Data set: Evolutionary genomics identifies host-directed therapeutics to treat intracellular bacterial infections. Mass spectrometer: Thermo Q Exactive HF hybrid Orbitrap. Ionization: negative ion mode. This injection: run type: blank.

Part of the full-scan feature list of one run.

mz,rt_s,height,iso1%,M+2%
90.989,582,1.6e5,-,-
148.919,582,8.5e4,-,-
90.934,583,7.7e4,-,-
192.929,583,3.7e5,-,-
146.923,583,1.9e5,-,-
194.924,583,1.4e5,-,-
91.006,583,1.2e5,-,-
328.904,583,7.1e4,-,-
262.912,583,5.8e4,-,-
209.919,583,5.7e4,-,-
260.916,583,1.4e5,-,-
325.862,583,5.2e4,-,-
243.899,583,5.0e4,-,-
226.909,583,6.1e4,-,-
145.942,583,7.0e4,-,-
406.847,583,5.2e4,-,-
388.842,583,1.3e5,-,-
338.859,583,1.0e5,-,-
390.838,584,4.9e4,35,-
68.996,585,2.3e5,-,-
126.881,585,5.5e4,-,-
112.988,586,5.9e4,-,-
75.009,586,3.5e5,-,-
112.964,586,7.1e4,-,-
87.009,587,4.2e5,-,-
87.009,588,4.1e5,-,-
75.009,588,3.3e5,-,-
182.896,588,6.6e4,-,-
394.891,588,5.8e4,-,-
126.905,589,4.4e5,-,-
180.900,589,2.2e5,-,-
196.894,589,1.4e5,-,-
112.987,589,6.9e4,-,-
144.943,589,5.4e4,-,-
87.009,590,3.8e5,-,-
87.009,591,3.8e5,-,-
172.868,591,6.4e4,-,-
112.964,591,6.0e4,-,-
340.836,591,6.0e4,-,-
408.823,593,9.4e4,-,-
75.009,593,3.2e5,-,-
472.834,593,5.4e4,-,-
87.009,594,4.1e5,-,-
136.910,594,8.1e4,-,-
102.949,594,1.6e5,-,-
230.956,594,5.4e4,-,-
96.970,594,4.1e5,-,-
170.871,594,1.0e5,-,-
126.881,594,5.7e4,-,-
197.890,595,1.2e5,-,-
112.964,595,6.5e4,-,-
275.906,595,5.2e4,-,-
404.846,595,4.7e4,-,-
258.916,596,3.2e5,-,-
188.933,596,1.2e5,-,-
335.891,596,8.3e4,-,-
91.000,596,7.8e4,-,-
264.882,596,7.3e4,-,-
386.841,596,1.8e5,-,-
326.903,596,1.5e5,-,-
240.911,596,7.3e4,-,-
207.919,596,1.9e5,-,-
91.021,596,1.3e5,-,-
256.955,596,5.4e4,-,-
224.909,596,6.6e4,-,-
113.009,596,5.5e4,-,-
239.903,596,4.9e4,-,-
285.909,597,7.7e4,-,-
140.986,597,6.4e4,-,-
187.861,597,4.8e5,-,-
189.858,597,2.8e5,-,-
214.880,597,2.6e5,-,-
162.839,597,2.0e5,-,-
170.833,597,8.8e4,-,-
216.876,597,6.8e4,-,-
241.899,597,5.5e4,-,-
98.956,598,3.6e5,-,-
264.872,598,1.5e5,-,-
257.819,598,1.2e5,-,-
255.822,598,1.2e5,-,-
181.938,598,8.7e4,-,-
152.895,598,7.6e4,-,-
186.929,598,6.9e4,-,-
186.856,598,5.1e4,-,-
187.942,598,2.8e5,-,-
229.937,598,1.1e5,-,-
270.829,598,1.1e5,-,-
233.930,598,6.3e4,-,-
466.764,599,1.9e5,-,-
218.905,599,1.4e5,-,-
345.817,599,7.4e4,-,-
232.883,599,6.3e4,-,-
247.839,599,5.7e4,-,-
79.957,599,1.2e5,-,-
198.927,599,5.6e4,-,-
330.842,599,5.4e4,-,-
443.773,599,5.2e4,-,-
126.905,599,4.7e5,-,-
97.959,599,3.7e5,-,-
292.895,599,3.0e5,-,-
276.842,599,2.2e5,-,-
260.839,599,1.8e5,-,-
261.836,599,1.5e5,-,-
435.920,599,1.5e5,-,-
412.844,599,1.4e5,-,-
489.839,599,9.5e4,-,-
444.781,599,9.5e4,-,-
412.831,599,8.2e4,-,-
198.919,599,8.1e4,-,-
257.845,599,7.8e4,-,-
345.806,599,6.8e4,-,-
498.701,599,5.6e4,-,-
188.982,599,5.0e4,-,-
176.917,600,4.5e5,-,-
314.864,600,4.5e5,11,22
179.883,600,2.8e5,-,-
237.888,600,2.6e5,-,-
232.931,600,2.2e5,19,-
174.937,600,2.1e5,-,-
248.847,600,1.9e5,-,-
138.985,600,1.1e5,-,-
170.991,600,9.6e4,-,-
434.813,600,9.4e4,-,-
350.810,600,9.3e4,-,-
344.818,600,7.3e4,-,-
434.827,600,6.7e4,-,-
254.894,600,6.5e4,-,-
197.885,600,5.3e4,-,-
159.066,600,5.2e4,-,-
187.097,600,4.7e4,-,-
294.852,600,2.1e5,-,-
191.020,600,1.8e5,-,-
368.796,600,1.3e5,-,-
199.883,600,5.9e4,-,-
320.828,601,1.1e5,-,-
202.997,601,5.5e4,-,-
140.967,601,4.8e4,-,-
164.947,601,1.6e5,-,-
262.902,601,1.4e5,-,-
210.940,601,1.1e5,-,-
218.944,601,6.6e4,-,-
318.827,601,5.7e4,-,-
87.009,601,4.7e5,-,-
164.935,601,1.6e5,-,-
255.822,601,1.5e5,-,-
257.819,601,1.1e5,-,-
317.830,601,1.0e5,-,-
129.936,601,8.5e4,-,-
342.815,601,7.2e4,-,-
314.829,601,6.2e4,-,-
319.828,601,5.3e4,-,-
259.816,601,4.9e4,-,-
284.884,601,4.9e4,-,-
68.996,602,2.3e5,-,-
310.865,602,1.0e5,14,-
315.834,602,1.0e5,-,-
232.922,602,8.5e4,24,-
223.909,602,4.7e4,-,-
264.872,603,1.3e5,-,-
130.984,603,5.6e4,-,-
267.848,603,5.1e4,-,-
134.865,603,2.7e5,-,-
136.863,603,1.1e5,-,-
265.851,603,7.1e4,-,-
159.887,603,5.4e4,-,-
181.938,603,6.1e4,-,-
191.855,603,5.0e4,-,-
168.836,604,6.2e4,-,-
172.830,604,5.3e4,-,-
187.861,604,4.7e5,3,-
164.836,604,5.4e4,-,-
226.966,605,1.1e5,-,-
175.969,606,4.9e4,-,-
162.839,606,1.6e5,7,-
304.909,606,1.2e5,-,-
173.926,606,3.1e5,-,-
96.970,606,3.1e5,-,-
189.858,606,2.9e5,12,-
216.877,606,9.3e4,-,-
354.891,606,6.3e4,-,-
214.880,606,3.1e5,-,-
160.842,606,1.7e5,-,-
170.833,606,9.2e4,-,-
112.963,607,6.0e4,-,-
126.881,607,5.0e4,-,-
87.009,607,5.0e5,-,-
87.009,608,4.6e5,-,-
68.996,608,2.2e5,-,-
241.899,609,9.6e4,-,-
164.957,609,6.9e4,-,-
149.937,609,5.5e4,-,-
193.927,609,8.7e4,-,-
96.970,611,2.9e5,-,-
90.999,611,4.8e4,-,-
126.881,611,5.8e4,-,-
258.916,612,2.7e5,-,-
386.841,612,1.9e5,-,-
196.894,613,1.1e5,-,-
326.903,613,1.1e5,-,-
195.855,613,5.9e4,-,-
